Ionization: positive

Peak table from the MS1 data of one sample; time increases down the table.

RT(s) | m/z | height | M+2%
3 | 149.954 | 5.1e0 | -
4 | 142.972 | 1.4e1 | -
4 | 195.929 | 7.1e0 | -
5 | 111.028 | 9.1e0 | -
7 | 303.894 | 6.1e0 | -
7 | 258.896 | 5.1e0 | -
8 | 186.962 | 2.1e1 | -
8 | 143.965 | 1.8e1 | -
8 | 102.092 | 6.8e0 | -
8 | 111.984 | 6.1e0 | -
12 | 143.958 | 1.9e1 | -
12 | 142.967 | 1.8e1 | -
13 | 135.950 | 6.1e0 | -
14 | 185.994 | 5.1e0 | -
15 | 111.030 | 8.5e0 | -
15 | 195.913 | 7.1e0 | -
17 | 159.968 | 9.1e0 | -
17 | 139.024 | 7.1e0 | -
17 | 186.963 | 2.2e1 | -
18 | 135.948 | 8.1e0 | -
19 | 143.966 | 1.9e1 | -
20 | 111.979 | 5.1e0 | -
21 | 113.968 | 4.0e1 | -
22 | 143.961 | 2.1e1 | -
22 | 117.936 | 1.5e1 | -
23 | 130.971 | 4.0e1 | -
23 | 184.978 | 6.1e0 | -
26 | 112.956 | 9.9e0 | -
28 | 102.091 | 6.1e0 | -
29 | 182.981 | 1.5e1 | -
29 | 241.893 | 7.7e0 | -
29 | 158.002 | 6.5e0 | -
31 | 128.957 | 3.7e1 | -
31 | 139.973 | 1.2e1 | -
31 | 102.020 | 5.8e0 | -
31 | 236.952 | 7.1e0 | -
32 | 145.931 | 1.9e1 | -
33 | 130.013 | 9.1e0 | -
34 | 128.951 | 3.3e1 | -
36 | 156.976 | 8.1e0 | -
